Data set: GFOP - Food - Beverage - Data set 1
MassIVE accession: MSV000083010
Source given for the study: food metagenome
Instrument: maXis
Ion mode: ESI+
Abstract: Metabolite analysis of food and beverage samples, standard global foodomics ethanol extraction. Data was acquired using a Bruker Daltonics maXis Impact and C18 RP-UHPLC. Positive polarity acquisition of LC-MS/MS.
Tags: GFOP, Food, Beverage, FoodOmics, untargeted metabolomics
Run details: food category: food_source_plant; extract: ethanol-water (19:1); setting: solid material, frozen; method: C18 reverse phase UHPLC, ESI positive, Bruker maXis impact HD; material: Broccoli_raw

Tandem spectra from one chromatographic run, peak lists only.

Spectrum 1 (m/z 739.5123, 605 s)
m/e	norm. int.
121.101	3
219.176	3
275.203	3
276.204	2
304.265	33
305.267	8
306.273	2
335.258	17
336.265	5
355.226	2
387.256	3
405.265	8
461.289	8
462.292	4
597.487	13
598.489	5
599.502	3
610.456	8
611.456	3
721.502	6
722.506	2
739.513	100

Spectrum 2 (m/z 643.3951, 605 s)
m/e	norm. int.
95.088	6
121.100	6
148.998	39
149.132	8
313.276	20
333.206	22
335.220	10
339.292	11
387.160	8
389.233	19
391.244	9
495.399	6
496.411	8
517.386	100
518.391	33
519.402	26
521.421	74
522.421	17
535.402	16
536.401	9
641.437	8
643.393	72

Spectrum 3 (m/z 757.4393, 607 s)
m/e	norm. int.
148.998	11
183.042	5
184.072	5
335.258	10
337.274	11
353.273	5
465.238	4
531.405	11
532.410	5
573.490	28
574.497	9
615.442	12
628.459	6
629.475	5
631.433	100
632.437	42
633.445	18
633.509	6
634.447	5
649.448	4
741.448	8
757.442	59

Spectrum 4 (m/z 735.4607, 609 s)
m/e	norm. int.
107.086	5
121.102	6
133.102	5
147.118	4
149.097	7
183.044	5
219.176	14
257.193	5
273.187	5
275.202	49
276.204	7
293.212	4
304.264	19
305.267	4
335.260	15
336.262	4
349.239	8
597.489	13
598.491	5
609.451	100
610.453	42
611.458	10

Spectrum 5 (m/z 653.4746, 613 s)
m/e	norm. int.
317.210	19
318.217	4
335.259	3
337.274	3
373.234	11
374.235	2
651.459	52
653.475	100

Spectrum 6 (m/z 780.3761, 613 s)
m/e	norm. int.
184.074	49
531.241	28
532.247	15
572.281	17
573.284	24
574.287	7
600.273	8
601.282	8
632.299	100
633.304	95
634.308	38
651.461	11
653.475	22
655.488	14
734.335	42
735.339	17
736.342	7
749.358	79
750.360	45
751.365	16
777.466	8
780.378	30

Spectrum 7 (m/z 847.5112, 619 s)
m/e	norm. int.
148.998	22
184.075	5
315.233	4
371.258	5
519.250	5
650.486	4
671.464	55
672.467	27
673.474	5
689.476	11
690.481	5
703.490	7
721.505	5
722.507	3
797.473	100
798.476	49
799.479	12
815.478	8
816.483	4
829.502	10
830.505	5
847.512	4

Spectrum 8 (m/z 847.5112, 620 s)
m/e	norm. int.
148.998	19
371.256	4
519.246	3
649.479	3
671.465	53
672.469	24
673.468	6
689.475	11
690.482	5
703.492	6
704.493	3
721.502	3
797.472	100
798.476	46
799.481	10
815.478	8
816.488	5
829.494	7
830.504	5
847.514	4

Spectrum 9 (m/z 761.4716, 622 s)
m/e	norm. int.
148.999	81
167.011	9
184.075	12
315.235	10
455.220	17
573.491	25
592.497	14
595.471	22
617.457	72
618.456	35
619.464	9
632.434	8
633.441	17
633.499	14
635.464	58
636.465	23
669.511	19
741.444	9
743.464	100
744.466	35
759.457	10
761.474	33

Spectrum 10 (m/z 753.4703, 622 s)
m/e	norm. int.
148.998	17
277.220	3
311.261	8
313.276	3
317.249	6
335.258	4
415.224	4
443.253	6
497.228	3
529.387	4
571.469	3
595.473	4
609.452	5
624.432	3
627.460	100
628.463	40
629.475	68
630.478	21
631.442	4
631.482	5
645.478	5
753.467	89

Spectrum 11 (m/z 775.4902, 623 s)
m/e	norm. int.
165.128	3
183.044	5
184.075	5
201.053	6
315.233	28
316.237	5
335.259	11
336.261	3
353.246	3
371.259	27
372.263	8
389.269	5
495.296	10
519.293	6
649.483	26
650.489	17
651.480	6
653.475	4
773.519	100

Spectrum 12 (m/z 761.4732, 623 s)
m/e	norm. int.
148.998	62
184.073	10
465.237	9
467.253	9
573.488	26
574.496	8
595.470	17
617.455	70
618.457	28
619.464	8
633.451	13
633.508	14
635.463	64
636.466	28
637.468	7
669.509	7
741.447	7
743.463	100
744.468	41
745.469	9
759.448	9
761.472	46

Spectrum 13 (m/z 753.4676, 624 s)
m/e	norm. int.
148.998	16
311.259	3
313.276	3
315.236	4
317.246	3
335.262	4
415.220	4
443.257	5
461.265	6
497.226	5
595.476	4
609.450	7
624.429	4
627.461	100
628.465	40
629.474	63
630.479	23
631.481	6
645.468	4
647.487	4
753.467	94

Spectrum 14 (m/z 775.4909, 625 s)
m/e	norm. int.
127.017	7
148.999	7
183.044	14
184.074	21
201.053	13
287.236	9
315.234	59
316.235	13
317.240	7
335.259	26
336.264	10
353.254	9
371.260	55
372.264	14
389.272	15
495.295	7
649.482	53
650.487	29
651.463	23
653.472	23
654.477	8
773.521	100

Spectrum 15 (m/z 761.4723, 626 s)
m/e	norm. int.
148.999	97
183.046	7
339.290	9
463.225	7
467.249	8
573.492	14
574.494	8
595.473	19
596.479	10
617.453	84
618.459	41
619.460	7
633.452	9
633.506	12
635.465	86
636.467	35
637.474	9
743.462	100
744.466	58
745.471	14
759.454	7
761.470	56

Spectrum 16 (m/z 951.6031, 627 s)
m/e	norm. int.
184.073	9
398.206	2
673.375	2
681.339	4
779.481	2
781.493	2
783.458	12
784.450	6
789.567	2
951.600	100

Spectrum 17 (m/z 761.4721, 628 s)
m/e	norm. int.
148.998	72
167.009	7
339.291	10
467.254	9
573.484	8
595.475	18
596.476	10
615.500	6
617.454	80
618.459	35
619.458	6
633.453	19
633.505	9
634.450	6
635.464	75
636.466	31
637.469	8
743.463	100
744.465	43
745.469	12
759.460	8
761.471	49

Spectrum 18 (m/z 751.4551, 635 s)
m/e	norm. int.
148.997	16
183.042	7
261.223	5
313.274	28
315.232	12
335.260	5
337.273	11
371.260	10
389.274	5
415.219	6
443.254	7
575.514	6
595.470	20
622.483	4
625.444	98
626.448	44
627.461	39
628.466	14
629.468	13
643.458	9
748.505	5
751.453	100

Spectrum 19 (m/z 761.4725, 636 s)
m/e	norm. int.
148.998	53
167.007	6
337.273	5
339.293	5
465.235	5
481.232	5
573.490	15
574.493	8
595.477	9
617.454	41
618.460	17
633.449	100
634.453	38
635.462	54
636.467	15
637.474	7
651.459	5
743.464	50
744.461	21
745.470	6
759.455	66
761.470	37

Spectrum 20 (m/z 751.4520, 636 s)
m/e	norm. int.
148.998	13
261.221	5
291.196	4
313.273	13
315.235	7
337.276	5
371.259	7
443.256	5
495.211	4
575.502	4
595.475	20
596.477	6
611.463	4
622.489	5
625.445	93
626.448	30
627.462	28
628.464	10
629.480	11
630.471	3
643.458	9
751.452	100

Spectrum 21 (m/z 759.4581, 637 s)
m/e	norm. int.
148.998	34
167.008	5
313.276	6
481.232	5
533.420	8
573.487	19
574.490	7
595.469	11
617.452	30
618.458	12
630.473	10
631.442	6
631.489	5
633.449	100
634.452	51
635.465	34
636.470	14
651.464	4
743.463	41
744.467	15
756.479	5
759.458	64

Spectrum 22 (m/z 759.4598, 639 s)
m/e	norm. int.
148.998	24
291.196	6
465.237	4
533.422	4
573.487	11
574.492	6
595.473	8
596.476	4
617.453	20
618.463	6
630.480	7
631.482	4
633.452	100
634.454	42
635.459	25
635.520	5
636.467	9
651.461	5
743.462	24
744.465	9
756.487	6
759.458	64

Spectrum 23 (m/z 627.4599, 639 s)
m/e	norm. int.
200.239	4
275.206	6
315.196	28
315.271	4
335.263	3
349.233	4
371.221	12
375.289	9
542.007	10
623.033	5
624.034	75
625.036	19
625.439	4
625.480	4
627.461	100

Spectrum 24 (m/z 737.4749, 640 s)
m/e	norm. int.
133.102	6
151.115	5
183.042	6
219.176	8
241.197	5
261.220	6
275.203	15
277.217	20
278.223	7
315.230	6
335.260	9
337.274	5
377.273	5
459.188	33
460.192	10
593.458	8
595.476	5
611.466	100
612.470	49
613.464	10
637.484	5
645.505	6

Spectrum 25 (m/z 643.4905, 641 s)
m/e	norm. int.
163.114	17
313.278	9
314.279	5
315.234	69
316.238	11
317.207	9
327.287	4
333.241	4
373.232	9
407.284	4
517.386	8
519.403	7
627.478	5
641.479	4
643.492	100

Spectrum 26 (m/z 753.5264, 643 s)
m/e	norm. int.
121.101	4
148.998	13
183.041	5
261.224	5
291.197	11
335.263	9
337.272	5
419.280	14
475.302	19
476.316	5
595.471	22
596.478	9
611.472	10
625.442	39
626.449	15
627.456	17
628.458	8
629.477	22
630.481	8
633.451	22
751.452	45
753.528	100

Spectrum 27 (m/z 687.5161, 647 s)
m/e	norm. int.
109.103	2
135.117	3
249.185	25
250.195	4
317.250	3
337.276	3
375.249	18
376.253	6
431.277	11
432.280	4
561.410	5
561.475	4
589.488	3
595.469	6
684.452	3
685.447	3
685.504	5
687.519	100

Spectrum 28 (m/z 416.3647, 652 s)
m/e	norm. int.
149.104	4
150.067	26
151.077	100
152.083	13
164.086	6
177.093	6
191.107	28
192.112	6
416.367	28

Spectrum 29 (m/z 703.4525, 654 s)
m/e	norm. int.
301.218	6
335.264	4
573.484	4
574.494	26
575.425	3
575.496	5
576.495	3
635.464	100
636.467	54
637.472	11
638.480	3
701.440	6
701.526	11

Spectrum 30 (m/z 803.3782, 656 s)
m/e	norm. int.
635.466	100
636.466	41
637.467	11
640.589	7
741.464	5
743.459	8
744.453	4
759.409	10
800.471	8
801.476	6

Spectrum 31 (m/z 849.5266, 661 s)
m/e	norm. int.
148.999	20
315.234	4
371.257	6
673.480	62
674.481	28
675.479	7
691.493	10
692.489	7
705.509	7
706.512	5
721.494	4
723.523	4
797.468	4
799.489	100
800.488	52
801.490	11
817.496	9
818.505	4
831.510	11
832.513	6
847.489	4
849.525	7

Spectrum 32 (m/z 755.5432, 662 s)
m/e	norm. int.
148.999	7
316.239	3
355.230	5
387.256	4
419.280	10
475.306	11
533.419	3
595.469	6
597.492	3
626.452	7
627.462	11
628.472	4
629.474	15
630.474	5
631.490	19
632.498	7
633.446	8
634.453	3
635.465	4
752.462	9
753.460	11
755.542	100

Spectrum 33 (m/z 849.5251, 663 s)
m/e	norm. int.
148.999	28
371.258	6
467.252	3
519.249	3
651.489	3
652.501	3
673.482	49
674.484	31
675.485	6
691.488	11
692.499	6
705.502	6
706.514	4
724.528	4
799.487	100
800.494	51
801.498	15
817.498	8
818.499	5
831.524	10
847.516	3
849.527	7

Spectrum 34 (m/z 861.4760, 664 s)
m/e	norm. int.
184.073	2
270.989	1
537.466	1
583.255	8
584.255	1
585.247	1
597.487	1
605.233	4
606.237	1
639.503	1
858.513	1
858.627	1
859.474	1
861.476	100

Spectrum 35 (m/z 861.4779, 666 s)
m/e	norm. int.
148.999	1
184.074	2
583.254	8
584.263	3
605.234	5
606.234	2
639.492	1
689.375	1
858.515	1
859.431	1
859.569	1
859.620	1
861.476	100

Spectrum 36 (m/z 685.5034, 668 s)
m/e	norm. int.
148.998	4
250.191	2
373.237	28
374.241	9
429.262	25
430.268	9
509.430	3
531.405	4
559.433	3
657.414	5
683.439	3
683.516	2
685.503	100

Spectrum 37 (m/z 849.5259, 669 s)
m/e	norm. int.
148.999	34
371.259	10
467.256	7
651.496	6
673.482	49
674.485	37
691.488	17
705.507	11
706.508	6
721.497	6
723.524	33
724.522	16
725.527	5
797.480	6
799.490	100
800.493	49
801.492	18
817.493	15
831.511	21
832.512	10
847.504	10
849.532	36

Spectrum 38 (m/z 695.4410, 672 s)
m/e	norm. int.
80.949	17
82.946	12
133.103	6
147.119	6
241.198	7
259.207	8
261.223	10
313.274	17
315.231	8
333.242	6
335.260	5
567.437	7
568.444	7
571.471	37
572.481	7
573.485	15
595.478	18
596.473	10
637.480	100
638.482	48
639.488	11
693.407	12

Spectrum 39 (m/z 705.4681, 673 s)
m/e	norm. int.
335.260	3
637.482	100
638.483	47
639.488	11
703.560	3

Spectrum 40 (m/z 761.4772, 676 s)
m/e	norm. int.
148.999	38
339.191	8
465.237	5
481.232	9
503.212	7
571.471	11
597.484	6
619.469	21
620.471	5
633.445	9
634.448	7
635.465	85
636.467	31
637.476	22
638.484	6
639.460	5
743.466	4
745.477	28
746.483	11
759.456	100
759.569	9
761.471	65

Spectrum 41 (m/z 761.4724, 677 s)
m/e	norm. int.
148.999	38
167.009	7
339.192	9
465.237	8
481.233	10
503.215	10
571.471	18
572.480	6
597.490	6
619.471	26
620.476	8
633.451	12
634.451	6
635.463	100
636.471	52
637.476	29
638.477	8
745.477	38
746.479	14
759.456	94
759.577	18
761.474	73

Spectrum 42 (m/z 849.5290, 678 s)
m/e	norm. int.
148.997	18
665.620	11
673.479	43
674.479	18
675.492	11
705.508	35
706.507	15
721.505	14
722.505	8
723.517	100
724.516	37
725.528	12
797.463	12
798.481	9
799.489	77
800.493	42
801.503	14
817.496	8
831.512	55
832.516	34
847.507	14
849.526	93

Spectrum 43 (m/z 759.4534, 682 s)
m/e	norm. int.
148.998	21
259.209	4
315.230	5
339.195	8
465.235	4
469.278	4
481.236	11
503.216	11
571.472	18
597.493	6
619.469	21
620.472	7
633.443	7
635.465	73
636.463	21
637.482	16
638.482	5
745.477	19
746.488	6
757.492	7
757.562	26
759.454	100

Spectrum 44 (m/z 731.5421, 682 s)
m/e	norm. int.
148.998	8
259.206	2
313.272	3
355.221	3
363.215	2
387.239	2
389.267	2
419.274	9
420.281	4
459.184	2
475.306	18
476.310	6
571.472	8
589.444	2
593.453	10
607.441	3
611.465	6
699.511	3
700.540	2
719.464	12
729.566	3
731.544	100

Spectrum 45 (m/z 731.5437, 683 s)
m/e	norm. int.
148.997	7
259.210	2
313.274	3
315.238	4
355.228	3
387.258	4
419.279	11
420.281	4
443.261	3
475.305	15
476.306	2
571.467	5
572.477	2
593.450	4
609.454	2
611.464	5
647.515	2
699.526	2
719.458	5
729.499	2
729.553	5
731.543	100

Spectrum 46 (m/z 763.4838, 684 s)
m/e	norm. int.
148.999	52
277.185	6
339.190	10
481.231	12
503.216	7
571.473	15
572.467	8
597.494	10
619.471	51
620.475	22
635.467	100
636.470	40
637.482	41
638.475	8
639.469	10
745.479	70
746.479	36
747.487	11
759.454	14
760.458	75
761.469	81
763.478	30

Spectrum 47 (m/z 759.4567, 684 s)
m/e	norm. int.
148.998	21
339.160	3
339.195	8
419.282	4
465.243	5
475.302	4
481.234	14
503.219	6
571.470	7
597.485	6
613.486	4
619.471	14
620.474	4
633.455	4
635.463	40
636.470	15
637.478	15
638.465	3
745.479	20
746.490	4
757.555	25
759.457	100

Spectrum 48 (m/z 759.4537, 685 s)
m/e	norm. int.
148.999	21
161.137	3
170.983	3
339.196	14
465.234	5
466.234	3
481.235	8
503.218	11
571.475	5
597.488	3
619.472	16
633.439	4
635.466	40
636.464	12
637.475	14
638.467	3
638.506	4
653.479	3
745.483	18
746.483	10
757.564	26
759.454	100

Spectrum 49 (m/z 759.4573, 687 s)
m/e	norm. int.
148.998	18
170.981	4
339.194	6
465.235	8
467.249	3
481.234	10
482.242	3
503.212	13
571.477	3
597.489	6
598.490	3
619.469	11
620.480	3
635.465	30
636.464	10
637.483	12
638.483	3
745.477	17
746.486	5
757.442	4
757.566	6
759.454	100

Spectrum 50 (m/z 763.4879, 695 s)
m/e	norm. int.
148.998	62
167.007	5
277.180	16
315.234	5
487.279	4
571.474	5
589.450	13
590.453	5
597.488	8
598.492	5
619.472	38
620.473	17
635.465	100
636.469	43
637.478	34
638.482	14
639.488	5
745.479	51
746.482	24
747.487	6
761.472	71
763.484	34

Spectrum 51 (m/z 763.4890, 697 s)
m/e	norm. int.
148.998	52
277.182	14
463.222	6
467.256	7
469.268	5
589.447	14
590.449	7
595.477	6
597.491	9
619.470	41
620.473	16
635.466	100
636.472	43
637.478	42
638.481	22
639.476	7
653.477	6
745.480	55
746.479	25
747.479	8
761.473	100
763.482	41

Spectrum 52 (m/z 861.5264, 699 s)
m/e	norm. int.
148.998	21
371.261	5
519.253	3
649.482	4
671.466	48
672.469	24
673.474	6
689.474	4
703.494	6
704.496	3
797.473	100
798.477	45
799.482	15
829.501	10
830.500	7
861.534	4

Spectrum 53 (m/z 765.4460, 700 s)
m/e	norm. int.
148.998	15
170.981	4
323.197	12
324.200	3
465.237	9
487.221	10
488.222	3
595.473	14
596.479	5
619.470	4
621.485	3
636.467	7
637.481	16
638.481	7
639.489	4
643.491	7
745.476	9
746.484	3
747.489	5
762.477	8
763.488	13
765.445	100

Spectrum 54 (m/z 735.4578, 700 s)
m/e	norm. int.
135.118	5
148.998	45
261.223	5
335.259	7
461.204	6
479.219	5
571.471	8
593.456	28
594.460	9
595.473	91
596.474	25
609.451	100
610.452	41
611.461	32
612.467	13
613.481	5
627.460	13
719.462	35
720.464	11
721.476	16
722.478	5
735.457	74

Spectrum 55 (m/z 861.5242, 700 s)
m/e	norm. int.
149.000	21
315.238	3
371.261	4
519.252	5
649.488	4
651.500	3
671.467	51
672.466	24
673.466	9
689.482	5
703.487	5
704.508	4
735.513	4
797.473	100
798.478	50
799.484	13
829.506	10
830.505	6
859.503	5

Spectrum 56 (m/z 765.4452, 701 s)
m/e	norm. int.
149.000	5
170.980	4
323.197	11
324.200	3
465.239	10
466.242	2
487.221	12
488.223	3
595.473	10
596.475	5
619.471	3
621.495	2
636.466	2
637.480	9
638.486	4
643.492	3
644.499	2
745.477	3
747.492	3
762.481	3
763.487	6
765.445	100

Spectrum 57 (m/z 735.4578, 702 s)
m/e	norm. int.
133.103	4
148.999	31
163.014	6
261.222	7
335.257	8
571.468	4
573.487	6
593.462	14
594.458	5
595.475	100
596.477	39
597.482	5
609.451	43
610.456	16
611.468	11
612.469	4
613.483	7
719.465	15
720.470	7
721.479	17
722.473	4
735.461	42

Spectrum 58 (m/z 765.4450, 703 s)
m/e	norm. int.
101.073	4
148.998	3
170.979	4
323.197	14
324.198	3
335.259	3
465.238	10
466.244	3
487.222	11
488.224	4
595.474	12
596.477	5
621.485	2
637.482	4
638.486	3
639.498	2
643.490	3
747.490	3
748.498	2
762.472	2
763.491	5
765.444	100

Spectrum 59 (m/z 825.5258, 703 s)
m/e	norm. int.
101.072	5
148.998	20
315.234	3
371.259	4
649.480	57
650.484	26
651.484	5
667.487	11
668.495	4
681.504	6
682.512	3
699.521	27
700.521	13
765.444	18
766.451	9
775.488	100
776.494	48
777.500	13
793.496	6
807.518	9
808.522	7
825.524	27

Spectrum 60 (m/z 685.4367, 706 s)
m/e	norm. int.
609.397	1
685.437	100

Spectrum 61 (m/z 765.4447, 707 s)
m/e	norm. int.
101.072	33
102.074	2
148.997	1
170.980	4
323.197	14
324.201	3
335.260	1
465.240	10
466.242	3
487.222	11
488.224	4
595.474	9
596.475	4
637.483	2
638.484	1
747.498	1
763.489	2
765.445	100

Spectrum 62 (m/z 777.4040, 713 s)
m/e	norm. int.
135.120	13
149.000	10
174.992	20
177.029	11
189.008	38
191.001	10
199.007	8
203.024	16
225.043	64
226.047	8
227.053	21
229.055	14
243.054	25
261.220	11
279.089	33
281.090	18
281.110	18
335.152	77
336.158	22
337.147	30
595.475	100
596.475	27

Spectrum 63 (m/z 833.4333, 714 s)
m/e	norm. int.
323.195	4
465.241	3
487.219	5
595.467	4
765.445	100
766.448	51
767.449	10
831.584	4
